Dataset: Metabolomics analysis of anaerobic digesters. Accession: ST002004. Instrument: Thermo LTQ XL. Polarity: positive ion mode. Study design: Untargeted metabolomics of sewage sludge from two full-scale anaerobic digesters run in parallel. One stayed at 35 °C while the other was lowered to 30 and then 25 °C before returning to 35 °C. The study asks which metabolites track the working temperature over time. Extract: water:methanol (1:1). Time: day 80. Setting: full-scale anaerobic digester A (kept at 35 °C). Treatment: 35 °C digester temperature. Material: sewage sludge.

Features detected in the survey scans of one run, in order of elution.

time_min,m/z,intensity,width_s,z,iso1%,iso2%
17.72,87.091,2.0e4,21,-,-,-
17.72,164.079,1.4e4,28,-,-,-
17.72,153.090,9.2e3,56,-,-,-
17.73,435.250,2.4e4,98,-,-,-
17.73,77.071,1.8e4,10,-,-,-
17.73,139.991,1.1e4,5,-,-,-
17.73,243.287,1.1e4,31,-,-,-
17.73,66.149,1.1e4,97,-,-,-
17.73,225.002,1.0e4,19,-,-,-
17.75,288.117,1.2e4,63,-,-,-
17.75,474.975,1.2e4,7,-,-,-
17.75,464.306,1.1e4,16,-,-,-
17.75,207.158,1.0e4,29,-,-,-
17.76,98.975,1.4e4,7,-,-,-
17.76,194.564,8.1e3,38,-,-,-
17.76,69.044,7.9e3,8,-,-,-
17.78,117.113,1.4e4,14,-,-,-
17.78,172.907,9.5e3,6,-,-,-
17.78,256.951,9.1e3,7,-,-,-
17.79,146.093,2.0e4,13,-,-,-
17.79,139.991,1.0e4,25,-,-,-
17.79,104.107,9.9e3,21,-,-,-
17.79,298.994,9.1e3,12,-,-,-
17.79,267.171,9.0e3,61,-,-,-
17.81,316.001,2.0e4,27,-,-,-
17.81,166.114,1.4e4,10,-,-,-
17.81,167.110,9.9e3,7,-,-,-
17.81,139.988,7.9e3,25,-,-,-
17.81,330.337,7.6e3,9,-,-,-
17.82,112.895,2.6e4,14,-,-,-
17.82,268.097,1.9e4,12,-,-,-
17.82,98.975,1.5e4,21,-,-,-
17.82,302.305,1.2e4,17,-,-,-
17.82,261.130,8.2e3,13,-,-,-
17.83,200.028,1.4e4,21,-,-,-
17.83,105.042,1.4e4,62,-,-,-
17.83,83.060,9.9e3,10,-,-,-
17.83,277.104,9.1e3,11,-,-,-
17.85,158.986,1.3e4,22,-,-,-
17.85,411.321,1.3e4,21,-,-,-
17.85,163.132,8.5e3,10,-,-,-
17.88,200.018,1.5e4,26,-,-,-
17.88,306.264,1.5e4,26,-,-,-
17.88,202.018,1.2e4,10,-,-,-
17.88,96.921,1.1e4,6,-,-,-
17.88,420.280,9.5e3,12,-,-,-
17.89,286.105,9.5e3,13,-,-,-
17.91,200.019,2.0e4,32,-,-,-
17.91,98.975,1.3e4,8,-,-,-
17.91,155.154,1.2e4,18,-,-,-
17.91,164.119,1.1e4,4,-,-,-
17.92,165.109,2.1e5,43,-,-,-
17.92,59.061,2.1e4,6,-,-,-
17.92,181.978,1.2e4,21,-,-,-
17.92,459.350,7.9e3,12,-,-,-
17.94,118.086,1.7e4,4,-,-,-
17.94,123.089,1.1e4,22,-,-,-
17.94,255.989,8.4e3,21,-,-,-
17.95,207.159,8.5e3,29,-,-,-
17.97,96.921,1.3e4,7,-,-,-
17.97,268.103,1.3e4,27,-,-,-
17.97,168.122,1.2e4,7,-,-,-
17.97,298.994,9.1e3,8,-,-,-
17.97,146.099,8.6e3,13,-,-,-
17.98,546.399,8.6e3,9,-,-,-
18.00,112.895,3.1e4,12,-,-,-
18.00,358.368,9.6e3,4,-,-,-
18.01,114.091,1.9e4,59,-,-,-
18.01,391.224,9.6e3,18,-,-,-
18.03,117.113,1.4e4,27,-,-,-
18.03,199.180,1.2e4,13,-,-,-
18.03,217.104,7.4e3,9,-,-,-
18.04,98.975,1.2e4,8,-,-,-
18.04,104.107,1.1e4,18,-,-,-
18.04,219.036,1.1e4,28,-,-,-
18.07,287.116,9.5e4,37,-,-,-
18.07,77.071,2.2e4,20,-,-,-
18.07,464.306,1.4e4,14,-,-,-
18.07,158.986,1.3e4,12,-,-,-
18.07,241.529,9.3e3,14,-,-,-
18.09,183.975,8.2e3,16,-,-,-
18.10,69.044,8.6e3,16,-,-,-
18.12,158.984,1.8e4,9,-,-,-
18.12,326.066,1.4e4,39,-,-,-
18.13,166.113,1.4e4,10,-,-,-
18.13,262.981,7.9e3,5,-,-,-
18.15,83.060,9.6e3,14,-,-,-
18.16,98.975,1.6e4,8,-,-,-
18.16,165.050,8.4e3,8,-,-,-
18.16,358.368,7.9e3,6,-,-,-
18.19,74.096,1.4e5,168,-,-,-
18.19,480.279,1.0e4,19,-,-,-
18.21,302.305,8.9e3,14,-,-,-
18.22,286.119,2.5e4,9,-,-,-
18.22,105.042,1.2e4,10,-,-,-
18.22,168.122,9.2e3,12,-,-,-
18.24,81.987,4.3e4,42,-,-,-
18.25,181.028,3.6e5,22,-,-,-
18.25,165.109,2.1e5,17,-,-,-
18.25,77.071,2.1e4,31,-,-,-
